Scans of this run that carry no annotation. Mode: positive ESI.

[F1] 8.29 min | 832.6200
large, > 25 %: m/z 832.613
medium, 5–25 %: m/z 184.073 / 385.272 / 448.354 / 691.599 / 774.628
small, ≤ 5 %: m/z 350.374 / 363.365 / 508.280 / 522.387 / 614.612 / 633.619 / 649.507 / 669.638 / 670.645 / 670.667 / 773.490 / 773.525 / 778.615 / 797.668 / 814.620 / 814.688 / 815.682 / 815.708 / 827.673

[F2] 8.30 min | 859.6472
large, > 25 %: m/z 801.680 / 859.654
medium, 5–25 %: m/z 184.073 / 385.273 / 386.275 / 718.618 / 756.557 / 815.702
small, ≤ 5 %: m/z 185.076 / 195.034 / 386.248 / 474.373 / 475.366 / 756.595 / 760.601 / 778.611 / 779.623 / 800.659 / 815.676 / 838.664 / 839.671 / 841.676 / 841.727 / 856.900

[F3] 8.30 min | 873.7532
large, > 25 %: m/z 815.693
medium, 5–25 %: m/z 184.074 / 873.748
small, ≤ 5 %: m/z 797.683 / 813.080

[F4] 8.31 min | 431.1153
large, > 25 %: m/z 195.036 / 237.083
medium, 5–25 %: m/z 116.968 / 431.113
small, ≤ 5 %: m/z 134.977

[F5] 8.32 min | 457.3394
large, > 25 %: m/z 427.325
medium, 5–25 %: m/z 162.946 / 264.269 / 314.984 / 396.988 / 418.321 / 427.829
small, ≤ 5 %: m/z 222.020 / 232.981 / 240.033 / 263.080 / 292.997 / 293.040 / 295.207 / 315.012 / 418.353 / 418.807 / 425.949 / 428.334 / 436.333

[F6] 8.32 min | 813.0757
large, > 25 %: m/z 184.073
medium, 5–25 %: m/z 264.269 / 632.639 / 794.663 / 794.682
small, ≤ 5 %: m/z 185.078 / 186.081 / 614.607 / 628.508 / 633.621 / 650.627 / 751.594 / 786.634 / 787.592 / 788.584 / 788.611 / 788.637 / 794.735 / 795.647 / 795.715 / 809.536 / 809.602 / 809.654 / 810.028 / 810.598 / 810.639 / 810.711 / 811.090

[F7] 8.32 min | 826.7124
large, > 25 %: m/z 184.073 / 778.603 / 815.696
medium, 5–25 %: m/z 654.610 / 816.697
small, ≤ 5 %: m/z 655.621 / 768.561 / 779.601

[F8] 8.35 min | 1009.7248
large, > 25 %: m/z 815.697 / 1009.721
medium, 5–25 %: m/z 184.074

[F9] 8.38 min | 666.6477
large, > 25 %: m/z 666.642
medium, 5–25 %: m/z 59.063 / 369.349 / 631.559 / 648.624
small, ≤ 5 %: m/z 195.039 / 262.260 / 263.244 / 264.263 / 282.279 / 300.303 / 311.293 / 337.273 / 339.284 / 341.296 / 367.314 / 524.976 / 590.589 / 606.970 / 606.991 / 607.554 / 607.575 / 608.594 / 618.620 / 629.529 / 630.613 / 649.552 / 649.574

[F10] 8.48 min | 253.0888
large, > 25 %: m/z 59.063 / 116.969 / 195.037
medium, 5–25 %: m/z 134.978 / 253.090
small, ≤ 5 %: m/z 88.938 / 114.952 / 152.990

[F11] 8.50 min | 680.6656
large, > 25 %: m/z 680.664
medium, 5–25 %: m/z 59.063 / 604.599 / 663.450
small, ≤ 5 %: m/z 264.268 / 282.285 / 369.352 / 381.295 / 409.331 / 427.011 / 439.203 / 495.268 / 547.464 / 551.328 / 586.580 / 607.390 / 622.616 / 662.648

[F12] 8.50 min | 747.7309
large, > 25 %: m/z 630.613
medium, 5–25 %: m/z 264.267 / 612.604 / 648.623 / 747.732
small, ≤ 5 %: m/z 184.073 / 252.270 / 282.282 / 369.349 / 370.355 / 430.341 / 430.360 / 431.338 / 600.598 / 671.559

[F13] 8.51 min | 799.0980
large, > 25 %: m/z 217.018 / 411.045 / 605.074
medium, 5–25 %: m/z 587.054 / 799.094
small, ≤ 5 %: m/z 184.074 / 393.035 / 409.732 / 587.079 / 781.086

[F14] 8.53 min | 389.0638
large, > 25 %: m/z 116.968 / 195.036
medium, 5–25 %: m/z 371.054 / 389.065
small, ≤ 5 %: m/z 134.979 / 152.988 / 329.006

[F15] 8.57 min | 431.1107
large, > 25 %: m/z 195.036 / 237.083
medium, 5–25 %: m/z 116.968 / 431.112
small, ≤ 5 %: m/z 114.950 / 134.979 / 167.090

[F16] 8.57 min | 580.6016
large, > 25 %: m/z 268.299 / 580.600
medium, 5–25 %: m/z 240.264 / 312.325 / 562.575 / 562.600
small, ≤ 5 %: m/z 97.102 / 195.029 / 284.298 / 286.308 / 369.031 / 520.963 / 563.321 / 563.482 / 563.527 / 563.553 / 563.584 / 578.746

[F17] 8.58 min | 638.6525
large, > 25 %: m/z 339.289 / 603.529 / 621.308 / 638.654
medium, 5–25 %: m/z 59.064 / 184.085 / 509.190 / 565.275 / 620.600 / 621.551 / 621.592
small, ≤ 5 %: m/z 87.057 / 264.256 / 264.271 / 280.281 / 280.300 / 298.302 / 311.289 / 311.305 / 312.337 / 509.167 / 620.638

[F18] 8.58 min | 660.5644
large, > 25 %: m/z 660.570
medium, 5–25 %: m/z 658.466
small, ≤ 5 %: m/z 230.168 / 339.291 / 443.525 / 642.590 / 642.613 / 643.517

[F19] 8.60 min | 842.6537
large, > 25 %: m/z 195.037
medium, 5–25 %: m/z 116.968 / 184.073 / 630.601
small, ≤ 5 %: m/z 134.979 / 185.074 / 217.019 / 237.082 / 237.094 / 523.454 / 630.629 / 644.574 / 644.634 / 648.541 / 648.594 / 657.584 / 779.615 / 782.568 / 784.571 / 784.597 / 824.746 / 825.649 / 839.992

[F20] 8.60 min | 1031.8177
large, > 25 %: m/z 282.280 / 604.559 / 635.516 / 635.539 / 837.663 / 837.703 / 1014.770 / 1014.805 / 1031.806
medium, 5–25 %: m/z 308.267 / 308.292 / 310.312 / 577.526 / 578.532 / 591.563 / 603.523 / 603.554 / 607.523 / 721.487 / 746.512 / 746.551 / 778.614 / 936.553 / 954.594 / 971.576 / 1000.704 / 1014.732 / 1014.851

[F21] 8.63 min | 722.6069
large, > 25 %: m/z 369.351 / 722.602
medium, 5–25 %: m/z 319.231 / 607.570 / 687.580
small, ≤ 5 %: m/z 59.063 / 147.114 / 149.134 / 159.116 / 161.132 / 175.147 / 203.181 / 205.194 / 229.194 / 233.231 / 243.216 / 257.224 / 273.270 / 282.278 / 301.210 / 301.230 / 370.371 / 383.345 / 432.365 / 605.609 / 687.546 / 705.483 / 705.522

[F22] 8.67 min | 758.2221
large, > 25 %: m/z 758.219
medium, 5–25 %: m/z 184.074 / 281.050 / 341.016 / 355.070 / 415.037 / 429.087 / 503.105
small, ≤ 5 %: m/z 147.066 / 207.030 / 221.085 / 225.043 / 266.999 / 299.062 / 326.966 / 400.986 / 475.006 / 741.183 / 755.784

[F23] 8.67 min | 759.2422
large, > 25 %: m/z 184.073 / 281.050 / 282.049 / 341.016 / 342.018 / 371.053 / 429.090 / 430.090 / 503.104 / 504.108 / 565.080
medium, 5–25 %: m/z 147.066 / 185.077 / 195.036 / 207.033 / 221.082 / 222.083 / 266.997 / 326.971 / 327.964 / 355.070 / 356.070 / 415.037 / 416.036 / 742.201
small, ≤ 5 %: m/z 299.061 / 401.984

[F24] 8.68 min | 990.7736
large, > 25 %: m/z 990.787
medium, 5–25 %: m/z 282.278 / 603.023 / 797.050
small, ≤ 5 %: m/z 310.311 / 402.235 / 603.057 / 611.521 / 611.549 / 611.575 / 680.488 / 683.495 / 708.498 / 709.522 / 796.622 / 807.487 / 840.634 / 903.665 / 904.315 / 905.622 / 905.671 / 930.462 / 930.600 / 930.642 / 955.561 / 972.816 / 973.061 / 973.104

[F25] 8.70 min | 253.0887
large, > 25 %: m/z 59.063 / 116.969 / 195.036
medium, 5–25 %: m/z 134.979 / 253.088
small, ≤ 5 %: m/z 88.938 / 114.953 / 152.989 / 193.002

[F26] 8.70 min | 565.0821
large, > 25 %: m/z 195.035 / 371.054
medium, 5–25 %: m/z 329.007 / 565.083
small, ≤ 5 %: m/z 116.968 / 252.955 / 268.948 / 295.003 / 310.996 / 353.042

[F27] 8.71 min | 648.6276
large, > 25 %: m/z 262.251 / 630.615 / 648.621
medium, 5–25 %: m/z 264.268 / 280.264 / 612.604
small, ≤ 5 %: m/z 250.254 / 252.267 / 368.386 / 600.609 / 618.618 / 628.586

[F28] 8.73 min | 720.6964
large, > 25 %: m/z 579.529 / 720.694
medium, 5–25 %: m/z 59.063 / 369.353
small, ≤ 5 %: m/z 100.111 / 147.115 / 175.148 / 184.070 / 184.090 / 278.279 / 317.214 / 371.355 / 575.480 / 577.661 / 577.700 / 579.496 / 605.533 / 605.550 / 621.334 / 644.645 / 660.643 / 662.645 / 685.595 / 690.626 / 702.651 / 703.530 / 703.557 / 718.303

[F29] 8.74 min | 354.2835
large, > 25 %: m/z 103.077 / 175.135 / 354.285
medium, 5–25 %: m/z 59.051 / 87.047 / 119.068 / 163.132 / 232.983 / 233.984 / 337.271
small, ≤ 5 %: m/z 98.980 / 100.121 / 102.092 / 119.087 / 148.887 / 163.148 / 237.080 / 250.996 / 271.945 / 294.005 / 311.925 / 319.270 / 337.178 / 337.243

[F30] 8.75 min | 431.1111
large, > 25 %: m/z 195.036 / 237.083
medium, 5–25 %: m/z 116.968 / 431.111
small, ≤ 5 %: m/z 134.981 / 159.027 / 165.094

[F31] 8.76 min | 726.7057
large, > 25 %: m/z 726.699
medium, 5–25 %: m/z 59.062 / 235.094 / 370.385 / 372.357 / 453.358 / 542.487 / 611.526 / 658.598 / 668.608 / 668.651 / 685.432
small, ≤ 5 %: m/z 165.090 / 165.110 / 269.225 / 357.195 / 357.212 / 369.371 / 370.336 / 371.334 / 371.388 / 495.427 / 495.441 / 579.532 / 579.556 / 638.629 / 709.497 / 709.634

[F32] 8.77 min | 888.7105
large, > 25 %: m/z 253.090
medium, 5–25 %: m/z 59.063 / 195.036 / 694.672 / 694.701 / 829.618 / 830.664 / 830.698 / 853.713
small, ≤ 5 %: m/z 184.072 / 430.382 / 628.552 / 658.588 / 694.543 / 694.610 / 726.706 / 743.448 / 747.641 / 784.565 / 806.578 / 821.557 / 826.475 / 828.446 / 828.515 / 828.588 / 830.731 / 871.736

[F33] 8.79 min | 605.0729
large, > 25 %: m/z 217.018 / 411.046
medium, 5–25 %: m/z 605.073
small, ≤ 5 %: m/z 279.115 / 587.059

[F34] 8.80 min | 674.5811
large, > 25 %: m/z 674.575
medium, 5–25 %: m/z 656.636
small, ≤ 5 %: m/z 217.023 / 307.299 / 657.606 / 672.191

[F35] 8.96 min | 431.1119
large, > 25 %: m/z 195.036 / 237.083
medium, 5–25 %: m/z 116.969 / 431.112
small, ≤ 5 %: m/z 134.978 / 152.988 / 413.104

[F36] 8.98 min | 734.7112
large, > 25 %: m/z 437.360 / 463.376 / 573.481 / 734.705
medium, 5–25 %: m/z 59.062 / 184.074 / 356.966 / 435.339 / 465.380 / 491.413 / 493.413 / 519.452 / 545.459 / 547.470 / 601.500 / 635.635 / 635.657 / 658.632 / 674.613 / 674.651 / 699.630 / 717.591 / 717.628
small, ≤ 5 %: m/z 184.090 / 550.504 / 617.613 / 717.473 / 717.526

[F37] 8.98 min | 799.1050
large, > 25 %: m/z 217.018 / 411.046 / 605.069
medium, 5–25 %: m/z 587.055 / 799.101
small, ≤ 5 %: m/z 393.037 / 525.427 / 781.081

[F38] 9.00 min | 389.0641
large, > 25 %: m/z 116.968 / 195.036
medium, 5–25 %: m/z 371.053 / 389.065
small, ≤ 5 %: m/z 134.979 / 152.989 / 329.009

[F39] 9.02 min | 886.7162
large, > 25 %: m/z 195.035 / 237.084 / 589.479 / 599.490 / 706.708 / 724.712 / 851.710
medium, 5–25 %: m/z 116.968 / 184.073 / 253.091 / 549.485 / 573.478 / 575.501 / 576.511 / 587.475 / 591.495 / 597.479 / 599.519 / 613.473 / 672.606 / 724.741 / 851.578 / 851.660 / 869.682 / 869.719 / 869.746
small, ≤ 5 %: m/z 595.485 / 672.641

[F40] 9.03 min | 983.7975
large, > 25 %: m/z 445.364 / 983.805
medium, 5–25 %: m/z 429.371 / 485.416 / 503.428 / 789.604
small, ≤ 5 %: m/z 139.073 / 184.091 / 193.105 / 195.039 / 289.292 / 305.212 / 307.298 / 319.234 / 333.237 / 417.366 / 427.352 / 447.861 / 463.364 / 789.657 / 902.713 / 921.563 / 925.741 / 925.769 / 965.821

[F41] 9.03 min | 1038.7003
large, > 25 %: m/z 195.037 / 371.056 / 389.063 / 1021.845
medium, 5–25 %: m/z 310.303 / 429.381 / 445.365 / 844.628 / 844.669 / 985.754 / 1021.885 / 1038.713
small, ≤ 5 %: m/z 116.971 / 184.068 / 196.032 / 282.288 / 308.295 / 311.301 / 311.316 / 446.367 / 613.546 / 616.591 / 642.602 / 789.578 / 844.745 / 976.626 / 978.658 / 1003.747

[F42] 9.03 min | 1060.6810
large, > 25 %: m/z 411.042 / 672.620 / 866.628 / 866.667 / 1060.691
medium, 5–25 %: m/z 217.013 / 217.025 / 866.745
small, ≤ 5 %: m/z 59.062 / 195.036 / 411.073 / 947.346 / 997.616 / 998.484 / 1000.366

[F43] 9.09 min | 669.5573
large, > 25 %: m/z 369.354 / 669.558
medium, 5–25 %: m/z 59.063 / 195.039 / 215.171 / 278.281 / 287.286 / 301.219 / 367.313 / 367.343 / 398.376 / 634.584 / 634.602 / 651.666 / 652.594
small, ≤ 5 %: m/z 59.066 / 97.098 / 109.102 / 159.118 / 161.121 / 173.141 / 189.166 / 259.235 / 280.954 / 296.290 / 497.381 / 634.560 / 646.651

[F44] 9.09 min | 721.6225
large, > 25 %: m/z 369.354 / 370.351 / 622.650 / 634.651
medium, 5–25 %: m/z 59.062 / 161.129 / 266.276 / 335.230 / 382.310 / 397.269 / 451.211 / 451.246 / 576.494 / 580.539 / 616.623 / 686.582 / 704.564 / 704.639
small, ≤ 5 %: m/z 336.223 / 451.227 / 580.523 / 604.645 / 616.646 / 616.668 / 686.543 / 686.625 / 704.598 / 719.287

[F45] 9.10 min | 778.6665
large, > 25 %: m/z 743.619 / 778.664
medium, 5–25 %: m/z 221.048 / 473.329 / 549.488
small, ≤ 5 %: m/z 100.113 / 193.022 / 237.044 / 239.063 / 283.255 / 369.352 / 461.283 / 491.342 / 547.467 / 547.501 / 551.489 / 575.495 / 595.463 / 658.976 / 664.680 / 710.421 / 719.489 / 720.572 / 725.607 / 760.678 / 761.630 / 761.671 / 776.194

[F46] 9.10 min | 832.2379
large, > 25 %: m/z 832.240
medium, 5–25 %: m/z 281.051 / 355.069 / 429.087
small, ≤ 5 %: m/z 147.067 / 184.076 / 207.031 / 221.084 / 266.997 / 295.103 / 341.012 / 359.032 / 400.981 / 415.034 / 503.105 / 577.103 / 577.129 / 600.504 / 601.513 / 649.517 / 772.613 / 773.488 / 773.516 / 774.625

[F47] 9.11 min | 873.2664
large, > 25 %: m/z 873.266
medium, 5–25 %: m/z 59.062 / 184.074 / 195.035
small, ≤ 5 %: m/z 116.967 / 253.100 / 504.356 / 563.456 / 576.516 / 600.498 / 813.534 / 813.647 / 815.679 / 815.725 / 855.689 / 855.722 / 856.693

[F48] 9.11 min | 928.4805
large, > 25 %: m/z 928.473
medium, 5–25 %: m/z 901.468
small, ≤ 5 %: m/z 59.063 / 264.173 / 577.513 / 655.486 / 692.541 / 692.575 / 734.558 / 745.669 / 843.395 / 843.425 / 843.453 / 869.608 / 869.639 / 870.394 / 870.426 / 870.461 / 893.648 / 925.534

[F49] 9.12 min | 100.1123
large, > 25 %: m/z 55.058 / 83.087 / 100.114
small, ≤ 5 %: m/z 53.005 / 53.042

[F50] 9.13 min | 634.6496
large, > 25 %: m/z 266.284 / 616.632 / 634.644
medium, 5–25 %: m/z 368.389
small, ≤ 5 %: m/z 284.295 / 617.426 / 617.603 / 632.620

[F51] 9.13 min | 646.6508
large, > 25 %: m/z 646.642
medium, 5–25 %: m/z 264.268 / 278.285 / 369.351 / 370.355 / 628.636
small, ≤ 5 %: m/z 147.117 / 161.134 / 252.268 / 260.254 / 266.277 / 266.293 / 277.214 / 280.296 / 282.277 / 282.309 / 292.300 / 296.295 / 368.338 / 368.390 / 376.382 / 382.408 / 453.098 / 616.629 / 628.602 / 629.373

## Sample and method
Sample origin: Homo sapiens
Run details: treatment: electroconvulsive therapy; method: QTOF positive mode; material: blood plasma; clinical group: treatment-resistant depression; time: baseline before first ECT
Data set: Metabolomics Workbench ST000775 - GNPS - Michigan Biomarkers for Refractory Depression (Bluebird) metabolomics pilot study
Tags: Metabolomics Workbench, ST000775, MS analysis
